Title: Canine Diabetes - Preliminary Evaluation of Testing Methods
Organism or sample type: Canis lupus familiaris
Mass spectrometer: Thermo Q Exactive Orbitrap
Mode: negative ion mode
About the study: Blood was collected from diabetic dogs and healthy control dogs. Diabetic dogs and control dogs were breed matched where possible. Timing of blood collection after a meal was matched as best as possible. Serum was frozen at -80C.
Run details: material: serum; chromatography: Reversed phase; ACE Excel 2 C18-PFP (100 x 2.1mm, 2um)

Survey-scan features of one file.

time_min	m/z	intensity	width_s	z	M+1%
7.01	307.076	8.6e4	2	-	-
7.03	92.007	1.9e5	2	-	-
7.03	131.071	1.1e5	3	-	-
7.04	310.116	2.8e5	2	1	16
7.06	92.025	1.8e5	6	-	-
7.06	127.051	1.1e5	86	-	-
7.08	244.038	2.2e5	2	1	12
7.08	266.020	2.0e5	2	1	12
7.08	417.130	1.6e5	2	1	21
7.08	338.019	1.4e5	2	1	17
7.08	320.039	1.4e5	2	-	-
7.08	74.024	1.2e5	2	-	-
7.08	92.007	1.9e5	3	-	-
7.08	230.043	1.4e5	2	-	-
7.08	292.014	8.8e4	2	1	12
7.09	275.089	2.0e5	2	1	11
7.10	226.070	1.3e5	2	-	-
7.11	227.104	2.2e5	4	1	11
7.11	238.018	1.2e5	1	-	-
7.12	162.023	9.7e4	3	1	15
7.12	259.076	8.7e4	3	1	16
7.13	229.976	3.0e5	3	1	8
7.14	176.075	3.4e5	2	1	9
7.14	245.114	2.8e5	2	1	13
7.14	92.025	1.8e5	8	1	6
7.14	110.036	9.0e4	108	-	-
7.14	359.098	8.8e4	2	1	18
7.14	284.035	4.3e5	2	1	10
7.15	165.023	6.3e5	4	1	8
7.16	308.117	1.2e5	2	1	14
7.17	259.130	1.3e5	2	1	12
7.18	321.107	3.1e5	2	1	14
7.18	204.981	2.4e5	3	1	6
7.19	279.102	3.4e5	2	1	14
7.19	302.068	2.4e5	2	1	13
7.19	229.156	8.5e4	2	-	-
7.21	89.024	2.7e5	140	-	-
7.21	284.034	8.3e4	2	-	-
7.22	92.007	2.0e5	8	-	-
7.23	219.087	2.1e5	2	1	12
7.23	92.025	1.5e5	1	-	-
7.23	175.025	9.4e4	2	-	-
7.24	274.976	2.4e5	2	1	11
7.24	328.995	2.0e5	2	1	9
7.24	157.051	1.1e5	2	-	-
7.24	79.956	9.2e4	2	-	-
7.24	113.024	8.5e4	3	-	-
7.24	137.060	2.0e5	2	-	-
7.24	352.992	1.9e5	2	1	11
7.24	92.007	1.9e5	2	-	-
7.24	457.024	1.3e5	2	1	17
7.24	137.024	8.4e4	2	-	-
7.25	346.975	2.0e5	2	1	13
7.25	92.025	1.5e5	1	-	-
7.25	261.007	4.3e5	3	1	11
7.26	248.096	9.8e4	2	1	13
7.27	232.976	8.3e4	4	-	-
7.27	190.054	6.0e5	2	1	10
7.27	136.863	4.0e5	13	-	-
7.28	125.900	1.4e5	15	-	-
7.28	230.997	4.7e5	3	1	8
7.28	123.902	2.2e5	14	-	-
7.28	92.007	1.9e5	4	-	-
7.31	130.087	1.2e5	2	-	-
7.31	310.931	8.3e4	66	-	-
7.31	187.061	1.2e5	2	-	-
7.32	99.045	1.6e5	2	-	-
7.32	92.025	1.6e5	2	-	-
7.32	143.071	1.3e5	2	-	-
7.32	143.035	1.0e5	2	-	-
7.33	252.088	1.0e5	2	1	16
7.34	238.018	1.9e5	2	1	9
7.34	281.112	1.1e5	2	-	-
7.36	231.992	1.1e5	2	-	-
7.36	92.007	1.9e5	2	-	-
7.37	179.057	1.2e5	4	-	-
7.38	93.034	1.6e5	5	-	-
7.38	125.025	2.4e5	2	-	-
7.38	92.007	1.9e5	2	-	-
7.38	253.119	1.8e5	2	1	13
7.38	154.051	8.3e4	2	-	-
7.39	277.002	1.5e5	2	1	12
7.39	240.979	2.8e5	5	-	-
7.39	302.949	1.0e5	4	-	-
7.39	227.997	1.0e5	3	-	-
7.39	308.966	9.1e4	5	-	-
7.40	212.002	4.4e5	4	1	9
7.40	211.061	4.5e5	2	1	14
7.40	92.025	1.5e5	13	-	-
7.41	365.135	1.2e5	2	1	18
7.42	176.064	1.0e5	7	-	-
7.42	305.034	1.0e5	2	-	-
7.42	164.836	2.9e5	3	-	-
7.42	230.997	2.2e5	3	1	10
7.42	306.005	2.0e5	2	1	17
7.42	164.947	1.3e5	2	-	-
7.42	274.145	1.1e5	2	1	18
7.43	190.054	3.4e5	2	-	-
7.43	227.104	2.3e5	2	1	10
7.43	124.040	1.1e5	3	-	-
7.44	259.013	3.2e5	5	-	-
7.44	186.077	1.2e5	6	-	-
7.44	110.025	2.3e5	3	1	7
7.44	202.087	2.1e5	2	1	15
7.44	187.014	2.0e5	5	1	7
7.44	246.077	2.0e5	2	1	15
7.44	332.150	2.0e5	2	1	22
7.44	265.031	1.1e5	5	-	-
7.46	221.012	1.1e5	2	-	-
7.46	151.040	3.5e5	3	-	-
7.46	305.963	1.0e5	2	-	-
7.46	221.093	1.1e5	2	-	-
7.47	204.030	2.5e5	2	1	15
7.47	135.045	9.6e4	2	-	-
7.47	293.028	8.7e4	2	-	-
7.47	163.040	8.2e4	2	-	-
7.48	247.028	4.8e5	2	1	11
7.48	299.071	4.6e5	2	1	14
7.48	239.009	2.5e5	2	-	-
7.48	311.009	2.4e5	2	1	14
7.48	317.025	1.4e5	2	1	18
7.48	385.091	1.2e5	1	1	26
7.48	199.061	1.1e5	2	-	-
7.48	252.034	2.1e5	2	1	10
7.48	264.985	1.4e5	2	1	9
7.49	190.928	4.6e5	79	-	-
7.49	158.979	1.6e5	74	1	14
7.49	167.039	1.2e5	3	-	-
7.49	202.109	1.0e5	2	-	-
7.50	304.914	1.2e5	66	-	-
7.50	214.055	1.1e5	2	1	19
7.50	366.122	8.8e4	2	1	19
7.51	144.046	1.3e5	2	-	-
7.51	279.099	9.4e4	2	1	13
7.52	166.924	1.7e5	71	-	-
7.52	242.943	4.3e5	67	-	-
7.52	295.091	2.2e5	2	1	13
7.52	411.127	1.4e5	2	1	17
7.52	172.077	1.2e5	2	-	-
7.52	195.114	1.0e5	2	-	-
7.53	216.067	2.0e5	2	1	17
7.53	242.050	1.5e5	2	-	-
7.53	262.072	1.1e5	2	-	-
7.53	178.949	9.3e4	76	-	-
7.53	208.062	3.0e5	2	-	-
7.53	199.098	9.3e4	2	-	-
7.54	121.030	2.3e5	3	-	-
7.54	275.115	1.2e5	2	-	-
7.54	252.979	1.0e5	3	-	-
7.54	164.957	1.0e5	89	-	-
7.55	234.974	7.0e5	3	1	8
7.55	180.900	8.9e4	66	-	-
7.55	164.927	5.4e5	78	-	-
7.55	245.990	5.3e5	3	-	-
7.55	261.007	2.1e5	3	1	13
7.55	248.960	1.3e5	59	-	-
7.56	294.146	1.1e5	2	1	13
7.57	180.973	4.2e5	80	-	-
7.57	157.051	3.6e5	2	1	9
7.57	172.041	2.8e5	3	-	-
7.57	172.098	1.6e5	2	1	10
7.57	130.066	9.9e4	2	-	-
7.57	299.910	9.7e4	2	-	-
7.57	232.915	8.3e4	58	-	-
7.57	297.913	1.6e5	2	-	-
7.57	241.036	1.1e5	3	-	-
7.57	170.871	1.1e5	5	-	-
7.57	173.049	1.0e5	3	-	-
7.57	242.043	8.4e4	3	1	16
7.57	169.051	8.2e4	2	-	-
7.57	146.939	3.1e5	78	-	-
7.58	222.077	7.0e5	2	1	12
7.58	144.046	4.7e5	2	-	-
7.60	199.059	1.3e5	2	-	-
7.60	295.091	3.2e5	2	1	11
7.60	334.070	9.0e4	2	-	-
7.60	285.062	8.9e4	1	-	-
7.61	245.103	2.4e5	2	1	10
7.61	401.028	8.6e4	1	-	-
7.61	311.074	6.3e5	2	-	-
7.61	170.082	4.4e5	2	1	8
7.61	248.096	3.0e5	2	-	-
7.61	188.093	3.0e5	2	1	8
7.61	113.036	2.7e5	91	-	-
7.61	251.067	1.5e5	2	-	-
7.61	140.047	1.3e5	62	-	-
7.61	246.080	1.1e5	3	1	25
7.61	220.940	4.0e5	4	1	7
7.61	145.051	2.6e5	3	-	-
7.61	109.041	2.2e5	98	-	-
7.61	259.109	1.6e5	1	-	-
7.61	74.024	1.1e5	1	-	-
7.61	156.067	9.4e4	3	-	-
7.61	155.046	9.1e4	77	-	-
7.62	274.089	6.6e5	3	1	18
7.62	249.007	4.4e5	2	1	7
7.62	247.028	1.8e5	2	-	-
7.62	123.020	1.4e5	89	-	-
7.62	432.173	6.2e5	2	1	35
7.62	116.983	5.8e5	3	-	-
